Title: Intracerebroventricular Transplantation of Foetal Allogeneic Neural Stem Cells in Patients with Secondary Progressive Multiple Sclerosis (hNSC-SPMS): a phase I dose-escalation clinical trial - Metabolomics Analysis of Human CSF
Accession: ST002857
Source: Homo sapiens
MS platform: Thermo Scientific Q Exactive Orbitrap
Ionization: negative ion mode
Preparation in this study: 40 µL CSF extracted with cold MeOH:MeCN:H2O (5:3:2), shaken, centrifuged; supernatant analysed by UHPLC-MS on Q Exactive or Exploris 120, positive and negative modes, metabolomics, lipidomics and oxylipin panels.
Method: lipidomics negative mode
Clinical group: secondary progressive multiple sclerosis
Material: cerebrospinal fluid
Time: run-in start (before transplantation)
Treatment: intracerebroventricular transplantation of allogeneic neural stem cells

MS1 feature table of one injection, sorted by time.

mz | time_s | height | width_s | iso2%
147.029 | 139 | 6.0e4 | 5 | -
133.985 | 139 | 5.5e4 | 5 | -
168.102 | 139 | 4.6e4 | 52 | -
153.002 | 139 | 4.5e4 | 4 | -
340.203 | 139 | 4.5e4 | 7 | -
152.985 | 139 | 2.9e4 | 6 | -
237.124 | 139 | 2.8e4 | 6 | -
210.066 | 140 | 1.2e5 | 10 | -
213.185 | 140 | 1.0e5 | 45 | -
184.097 | 140 | 5.5e4 | 10 | -
238.677 | 140 | 4.3e4 | 6 | -
151.987 | 140 | 3.9e4 | 6 | -
504.035 | 140 | 3.8e4 | 6 | -
170.081 | 140 | 3.4e4 | 16 | -
227.165 | 140 | 2.9e4 | 9 | -
388.861 | 141 | 4.3e4 | 7 | -
154.946 | 141 | 3.8e4 | 14 | -
453.091 | 141 | 3.5e4 | 10 | -
279.172 | 141 | 2.9e4 | 7 | -
437.025 | 141 | 1.2e5 | 4 | -
457.064 | 141 | 1.1e5 | 5 | -
471.066 | 141 | 9.8e4 | 4 | -
359.047 | 141 | 8.7e4 | 4 | -
507.139 | 141 | 8.6e4 | 5 | -
479.108 | 141 | 7.4e4 | 7 | -
244.997 | 141 | 7.3e4 | 4 | -
822.117 | 141 | 7.3e4 | 2 | -
488.109 | 141 | 7.3e4 | 4 | -
821.116 | 141 | 6.8e4 | 4 | -
493.124 | 141 | 6.4e4 | 4 | -
306.961 | 141 | 6.1e4 | 5 | -
287.045 | 141 | 5.9e4 | 6 | -
506.016 | 141 | 5.7e4 | 6 | -
565.018 | 141 | 5.3e4 | 7 | -
517.030 | 141 | 5.2e4 | 4 | -
655.068 | 141 | 5.0e4 | 5 | -
477.092 | 141 | 4.8e4 | 4 | -
209.030 | 141 | 4.1e4 | 8 | -
581.070 | 141 | 3.6e4 | 5 | -
505.018 | 141 | 3.5e4 | 7 | -
507.014 | 141 | 3.5e4 | 7 | -
519.103 | 141 | 2.7e4 | 5 | -
149.060 | 141 | 2.7e4 | 5 | -
194.093 | 141 | 2.4e4 | 10 | -
202.098 | 141 | 2.4e4 | 6 | -
166.993 | 141 | 2.3e4 | 5 | -
208.975 | 142 | 1.1e5 | 4 | -
269.212 | 142 | 1.0e5 | 66 | -
454.069 | 142 | 7.9e4 | 6 | -
582.050 | 142 | 7.3e4 | 4 | -
731.066 | 142 | 6.4e4 | 4 | -
305.964 | 142 | 6.2e4 | 9 | -
490.998 | 142 | 5.7e4 | 6 | -
604.087 | 142 | 5.1e4 | 4 | -
345.032 | 142 | 5.1e4 | 7 | -
491.090 | 142 | 5.0e4 | 5 | -
507.049 | 142 | 4.2e4 | 10 | -
266.960 | 142 | 3.4e4 | 5 | -
235.145 | 142 | 2.2e4 | 9 | -
397.245 | 142 | 4.7e4 | 3 | -
473.109 | 142 | 4.0e4 | 7 | -
167.090 | 142 | 2.9e4 | 5 | -
156.102 | 142 | 2.6e4 | 5 | -
132.055 | 142 | 2.2e4 | 7 | -
389.309 | 143 | 1.1e5 | 7 | -
371.120 | 143 | 8.4e4 | 8 | -
624.128 | 143 | 2.9e4 | 3 | -
189.103 | 143 | 2.6e4 | 3 | -
655.421 | 144 | 6.4e4 | 2 | -
202.987 | 145 | 6.6e4 | 8 | -
223.379 | 146 | 1.2e5 | 5 | -
506.051 | 146 | 8.8e4 | 6 | -
305.198 | 146 | 6.7e4 | 27 | -
277.184 | 146 | 6.1e4 | 6 | -
598.082 | 146 | 5.0e4 | 9 | -
203.029 | 146 | 4.2e4 | 5 | -
173.024 | 146 | 4.0e4 | 7 | -
585.510 | 146 | 1.2e5 | 3 | -
367.243 | 146 | 1.2e5 | 3 | -
301.041 | 146 | 9.5e4 | 6 | -
598.130 | 146 | 8.3e4 | 5 | -
316.058 | 146 | 6.0e4 | 7 | -
286.166 | 146 | 5.3e4 | 12 | -
192.980 | 146 | 5.2e4 | 8 | -
180.102 | 146 | 4.9e4 | 61 | -
188.129 | 146 | 4.3e4 | 13 | -
155.081 | 146 | 4.1e4 | 8 | -
321.062 | 147 | 1.1e5 | 21 | -
525.040 | 147 | 8.8e4 | 7 | -
430.017 | 147 | 5.7e4 | 6 | -
430.686 | 147 | 5.6e4 | 8 | -
436.205 | 147 | 5.3e4 | 20 | -
213.149 | 147 | 4.9e4 | 13 | -
137.026 | 147 | 2.8e4 | 4 | -
639.033 | 147 | 1.0e5 | 7 | -
645.065 | 147 | 7.0e4 | 4 | -
759.043 | 147 | 6.6e4 | 5 | -
434.011 | 147 | 4.7e4 | 14 | -
230.140 | 148 | 1.2e5 | 75 | -
554.346 | 148 | 9.9e4 | 8 | -
391.019 | 148 | 6.8e4 | 4 | -
355.001 | 148 | 5.1e4 | 8 | -
186.113 | 148 | 3.4e4 | 22 | -
177.102 | 148 | 2.8e4 | 5 | -
269.151 | 149 | 7.5e4 | 16 | -
418.959 | 149 | 7.1e4 | 8 | -
171.113 | 149 | 4.3e4 | 17 | -
284.991 | 149 | 4.1e4 | 20 | -
125.071 | 149 | 2.1e4 | 3 | -
327.094 | 149 | 5.3e4 | 4 | -
157.061 | 149 | 3.0e4 | 3 | -
130.040 | 149 | 2.2e4 | 3 | -
683.092 | 149 | 1.1e5 | 25 | -
302.023 | 149 | 4.7e4 | 12 | -
377.038 | 149 | 3.6e4 | 2 | -
179.082 | 149 | 3.3e4 | 3 | -
170.081 | 149 | 3.2e4 | 3 | -
165.102 | 149 | 2.7e4 | 4 | -
223.145 | 150 | 1.0e5 | 19 | -
283.995 | 150 | 6.8e4 | 13 | -
190.098 | 150 | 4.6e4 | 5 | -
165.066 | 150 | 3.4e4 | 3 | -
415.307 | 150 | 6.8e4 | 3 | -
147.055 | 150 | 2.0e4 | 3 | -
676.108 | 151 | 8.7e4 | 3 | -
493.069 | 151 | 7.6e4 | 6 | -
148.076 | 151 | 7.3e4 | 76 | -
508.030 | 151 | 6.1e4 | 15 | -
253.075 | 151 | 5.5e4 | 2 | -
434.991 | 151 | 4.9e4 | 6 | -
455.048 | 151 | 4.5e4 | 3 | -
579.069 | 151 | 4.1e4 | 4 | -
197.129 | 151 | 3.2e4 | 6 | -
227.004 | 151 | 1.1e5 | 29 | -
261.042 | 151 | 9.3e4 | 5 | -
242.176 | 151 | 6.7e4 | 10 | -
721.128 | 151 | 5.8e4 | 2 | -
224.671 | 153 | 1.1e5 | 8 | -
243.035 | 153 | 1.0e5 | 7 | -
271.013 | 153 | 9.4e4 | 13 | -
850.221 | 153 | 9.3e4 | 6 | -
149.198 | 153 | 9.3e4 | 8 | -
327.233 | 153 | 8.7e4 | 6 | -
525.249 | 153 | 7.9e4 | 20 | -
355.999 | 153 | 7.8e4 | 11 | -
504.122 | 154 | 1.1e5 | 9 | -
318.037 | 154 | 1.0e5 | 8 | -
146.965 | 154 | 1.0e5 | 7 | -
319.034 | 154 | 9.3e4 | 5 | -
243.060 | 154 | 9.1e4 | 8 | -
527.020 | 154 | 7.6e4 | 10 | -
238.957 | 154 | 5.8e4 | 7 | -
166.046 | 156 | 6.4e4 | 13 | -
148.818 | 156 | 6.3e4 | 9 | -
224.676 | 156 | 6.2e4 | 7 | -
253.217 | 156 | 1.1e5 | 15 | -
165.261 | 156 | 8.8e4 | 9 | -
649.127 | 156 | 8.2e4 | 5 | -
164.818 | 156 | 7.7e4 | 10 | -
358.993 | 156 | 5.9e4 | 23 | -
148.820 | 156 | 3.9e4 | 8 | -
849.220 | 157 | 1.0e5 | 8 | -
511.116 | 157 | 9.9e4 | 10 | -
614.077 | 157 | 6.7e4 | 4 | -
157.097 | 157 | 5.6e4 | 11 | -
152.071 | 157 | 3.3e4 | 7 | -
279.233 | 158 | 1.0e5 | 6 | -
583.028 | 158 | 6.0e4 | 4 | -
190.098 | 158 | 4.9e4 | 9 | -
403.306 | 158 | 9.7e4 | 3 | -
450.061 | 159 | 9.0e4 | 18 | -
493.068 | 159 | 6.8e4 | 6 | -
168.102 | 159 | 3.9e4 | 4 | -
359.012 | 160 | 1.1e5 | 20 | -
197.129 | 160 | 3.4e4 | 5 | -
157.034 | 160 | 3.4e4 | 7 | -
699.077 | 160 | 9.2e4 | 4 | -
223.145 | 160 | 9.0e4 | 11 | -
823.167 | 160 | 7.9e4 | 3 | -
159.975 | 160 | 7.1e4 | 14 | -
508.030 | 160 | 5.4e4 | 7 | -
579.068 | 161 | 1.2e5 | 12 | -
660.028 | 161 | 1.1e5 | 15 | -
154.086 | 161 | 9.7e4 | 79 | -
183.113 | 161 | 9.6e4 | 14 | -
228.160 | 161 | 8.0e4 | 73 | -
338.989 | 161 | 5.3e4 | 5 | -
165.066 | 161 | 3.9e4 | 3 | -
242.176 | 162 | 8.0e4 | 11 | -
388.062 | 162 | 4.9e4 | 8 | -
171.102 | 162 | 4.4e4 | 6 | -
655.422 | 163 | 1.1e5 | 5 | -
1000.258 | 163 | 1.0e5 | 7 | -
274.972 | 163 | 9.5e4 | 7 | -
421.048 | 163 | 6.7e4 | 7 | -
305.964 | 164 | 1.2e5 | 7 | -
574.110 | 164 | 1.2e5 | 8 | -
209.129 | 164 | 5.6e4 | 9 | -
173.024 | 164 | 5.5e4 | 8 | -
192.980 | 164 | 4.9e4 | 10 | -
137.026 | 164 | 3.7e4 | 10 | -
242.038 | 165 | 9.3e4 | 10 | -
167.082 | 165 | 5.7e4 | 9 | -
477.249 | 166 | 9.0e4 | 6 | -
316.057 | 166 | 7.5e4 | 8 | -
168.040 | 166 | 7.0e4 | 25 | -
575.106 | 166 | 6.9e4 | 8 | -
152.005 | 166 | 5.1e4 | 17 | -
226.987 | 167 | 8.6e4 | 15 | -
397.243 | 167 | 7.6e4 | 4 | -
433.029 | 168 | 1.1e5 | 19 | -
614.077 | 168 | 9.7e4 | 7 | -
530.137 | 168 | 9.9e4 | 7 | -
185.154 | 168 | 7.7e4 | 11 | -
311.295 | 169 | 1.1e5 | 5 | -
242.176 | 171 | 9.5e4 | 8 | -
179.056 | 171 | 1.2e5 | 7 | -
150.066 | 172 | 8.9e4 | 87 | -
526.109 | 172 | 7.0e4 | 8 | -
222.124 | 172 | 7.0e4 | 16 | -
491.999 | 173 | 1.2e5 | 12 | -
579.180 | 173 | 1.2e5 | 26 | -
415.307 | 173 | 1.2e5 | 6 | -
195.113 | 173 | 5.5e4 | 45 | -
148.818 | 174 | 4.4e4 | 17 | -
407.265 | 175 | 1.2e5 | 16 | -
355.034 | 175 | 5.9e4 | 11 | -
226.029 | 176 | 1.0e5 | 12 | -
179.904 | 176 | 9.2e4 | 26 | -
210.066 | 176 | 7.4e4 | 8 | -
211.063 | 177 | 4.5e4 | 5 | -
1115.211 | 177 | 7.3e4 | 3 | -
656.068 | 178 | 7.6e4 | 11 | -
785.054 | 178 | 7.3e4 | 3 | -
299.081 | 178 | 6.6e4 | 17 | -
822.166 | 178 | 1.2e5 | 12 | -
522.324 | 178 | 1.2e5 | 10 | -
165.261 | 178 | 1.0e5 | 15 | -
678.125 | 178 | 7.8e4 | 8 | -
824.115 | 178 | 6.7e4 | 9 | -
151.087 | 178 | 4.4e4 | 10 | -
477.129 | 179 | 8.1e4 | 4 | -
223.145 | 179 | 6.3e4 | 43 | -
614.077 | 179 | 6.2e4 | 3 | -
212.129 | 179 | 4.4e4 | 2 | -
339.326 | 179 | 4.3e4 | 4 | -
238.673 | 179 | 4.0e4 | 5 | -
425.277 | 179 | 1.0e5 | 3 | -
613.076 | 179 | 8.4e4 | 4 | -
351.252 | 179 | 5.5e4 | 4 | -
148.076 | 179 | 5.3e4 | 45 | -
657.067 | 179 | 5.3e4 | 15 | -
221.129 | 179 | 3.4e4 | 3 | -
867.187 | 179 | 1.2e5 | 4 | 81
181.098 | 179 | 5.9e4 | 52 | -
254.074 | 179 | 3.2e4 | 4 | -
877.216 | 180 | 1.1e5 | 4 | 81
687.114 | 180 | 1.1e5 | 19 | -
641.107 | 180 | 7.9e4 | 8 | -
565.017 | 180 | 6.4e4 | 11 | -
714.055 | 180 | 5.4e4 | 7 | -
699.148 | 180 | 4.5e4 | 5 | -
750.167 | 180 | 3.9e4 | 6 | -
681.150 | 180 | 3.3e4 | 6 | -
571.112 | 181 | 7.0e4 | 8 | -
143.045 | 181 | 6.1e4 | 19 | -
376.043 | 181 | 5.4e4 | 9 | -
209.129 | 181 | 5.2e4 | 18 | -
598.080 | 181 | 4.6e4 | 4 | -
736.064 | 181 | 2.9e4 | 5 | -
389.058 | 181 | 1.2e5 | 6 | -
1147.277 | 181 | 1.0e5 | 4 | 98
274.972 | 181 | 9.9e4 | 6 | -
415.092 | 181 | 8.9e4 | 9 | -
479.072 | 181 | 7.9e4 | 5 | -
305.964 | 181 | 7.9e4 | 5 | -
710.165 | 181 | 6.6e4 | 7 | -
414.997 | 181 | 5.7e4 | 6 | -
885.113 | 181 | 4.8e4 | 15 | -
771.116 | 181 | 4.7e4 | 6 | -
833.082 | 181 | 4.6e4 | 9 | -
573.109 | 181 | 4.5e4 | 4 | -
403.093 | 183 | 1.2e5 | 15 | -
232.924 | 183 | 9.5e4 | 5 | -
1356.281 | 183 | 8.9e4 | 5 | 78
1208.247 | 183 | 7.0e4 | 4 | -
589.070 | 183 | 6.6e4 | 9 | -
163.061 | 183 | 5.7e4 | 10 | -
1267.228 | 183 | 4.6e4 | 6 | -
397.332 | 183 | 4.6e4 | 7 | -
207.087 | 183 | 3.7e4 | 5 | -
335.569 | 183 | 2.5e4 | 13 | -
756.133 | 183 | 8.2e4 | 21 | -
657.141 | 183 | 8.1e4 | 7 | -
717.105 | 183 | 6.9e4 | 10 | -
492.996 | 183 | 6.0e4 | 9 | -
1207.255 | 183 | 5.8e4 | 9 | -
566.018 | 183 | 4.4e4 | 6 | -
433.012 | 183 | 3.8e4 | 6 | -
825.113 | 183 | 3.7e4 | 3 | -
321.063 | 183 | 3.2e4 | 12 | -
1343.205 | 184 | 1.1e5 | 3 | 97
519.836 | 184 | 8.5e4 | 7 | -
1296.315 | 184 | 7.4e4 | 3 | 62
735.063 | 184 | 5.7e4 | 10 | -
297.280 | 184 | 4.2e4 | 7 | -
831.082 | 185 | 8.4e4 | 9 | -
563.130 | 185 | 6.5e4 | 7 | -
163.087 | 185 | 4.6e4 | 32 | -
600.060 | 185 | 3.4e4 | 5 | -
767.205 | 185 | 3.0e4 | 5 | -
968.224 | 186 | 7.6e4 | 6 | -
953.233 | 186 | 4.6e4 | 5 | -
646.131 | 186 | 2.7e4 | 10 | -
970.225 | 186 | 6.2e4 | 4 | -
269.151 | 186 | 5.8e4 | 42 | -
951.235 | 186 | 5.4e4 | 3 | -
840.576 | 186 | 5.0e4 | 5 | -
729.087 | 186 | 3.7e4 | 4 | -
817.579 | 186 | 3.2e4 | 3 | -
248.141 | 186 | 2.6e4 | 33 | -
524.134 | 187 | 5.3e4 | 7 | -
715.125 | 187 | 3.0e4 | 3 | -
159.975 | 187 | 3.4e4 | 27 | -
881.084 | 187 | 2.4e4 | 2 | -
797.127 | 188 | 1.1e5 | 7 | -
799.125 | 188 | 1.1e5 | 7 | 46
827.141 | 188 | 3.8e4 | 7 | -
367.358 | 188 | 3.6e4 | 3 | -
151.050 | 188 | 2.9e4 | 3 | -
871.164 | 188 | 8.7e4 | 6 | -
721.126 | 188 | 6.7e4 | 2 | 109
327.094 | 188 | 6.3e4 | 4 | -
387.061 | 188 | 4.7e4 | 8 | -
236.140 | 188 | 3.4e4 | 38 | -
639.037 | 188 | 2.1e4 | 2 | -
625.149 | 189 | 9.0e4 | 6 | 37
869.166 | 189 | 7.5e4 | 6 | -
750.142 | 189 | 5.4e4 | 4 | -
688.114 | 189 | 5.0e4 | 18 | -
463.059 | 189 | 4.0e4 | 5 | -
656.159 | 189 | 3.3e4 | 6 | -
445.353 | 189 | 1.2e5 | 7 | -
669.175 | 189 | 8.2e4 | 7 | -
870.167 | 189 | 7.3e4 | 7 | -
817.212 | 189 | 6.7e4 | 3 | 59
817.177 | 189 | 6.6e4 | 3 | -
825.113 | 189 | 3.8e4 | 4 | -
238.672 | 189 | 3.7e4 | 7 | -
839.182 | 189 | 3.0e4 | 3 | -
661.125 | 189 | 2.9e4 | 3 | -
193.098 | 189 | 2.8e4 | 42 | -
164.818 | 189 | 2.6e4 | 3 | -
222.684 | 190 | 8.1e4 | 4 | -
239.445 | 190 | 6.0e4 | 3 | -
841.223 | 190 | 3.4e4 | 2 | -
915.600 | 190 | 3.3e4 | 5 | -
808.102 | 190 | 3.0e4 | 10 | -
227.029 | 190 | 2.6e4 | 4 | -
222.934 | 190 | 1.9e4 | 4 | -
954.123 | 190 | 6.1e4 | 14 | -
761.150 | 190 | 5.9e4 | 6 | -
762.151 | 190 | 5.1e4 | 4 | -
1045.241 | 190 | 3.2e4 | 6 | -
1026.253 | 190 | 2.7e4 | 7 | -
657.158 | 190 | 2.3e4 | 4 | -
798.127 | 191 | 7.8e4 | 6 | -
826.146 | 191 | 6.3e4 | 7 | -
727.109 | 191 | 5.2e4 | 13 | -
1042.244 | 191 | 5.1e4 | 5 | -
970.209 | 191 | 3.8e4 | 2 | 67
507.030 | 191 | 1.8e4 | 3 | -
337.312 | 191 | 1.1e5 | 5 | -
1015.224 | 191 | 2.8e4 | 6 | -
224.140 | 191 | 2.3e4 | 39 | -
227.140 | 191 | 1.8e4 | 3 | -
716.054 | 191 | 1.7e4 | 8 | -
825.147 | 191 | 6.6e4 | 8 | -
824.147 | 191 | 6.6e4 | 7 | -
425.364 | 191 | 4.1e4 | 11 | -
1017.224 | 191 | 3.3e4 | 4 | -
207.087 | 191 | 2.0e4 | 7 | -
439.379 | 191 | 1.9e4 | 8 | -
955.123 | 192 | 5.8e4 | 22 | -
793.581 | 192 | 1.8e4 | 3 | -
500.090 | 192 | 1.7e4 | 5 | -
728.109 | 192 | 3.4e4 | 13 | -
647.130 | 192 | 2.0e4 | 2 | -
291.200 | 192 | 1.7e4 | 3 | -
164.082 | 192 | 4.6e4 | 43 | -
207.113 | 192 | 3.5e4 | 49 | -
817.158 | 192 | 3.2e4 | 5 | -
522.103 | 192 | 3.0e4 | 3 | -
733.551 | 192 | 2.3e4 | 3 | -
900.596 | 192 | 1.9e4 | 3 | -
219.114 | 192 | 1.7e4 | 5 | -
790.145 | 193 | 1.1e5 | 5 | -
791.143 | 193 | 9.2e4 | 4 | -
221.129 | 193 | 3.5e4 | 32 | -
857.094 | 194 | 1.0e5 | 7 | 91
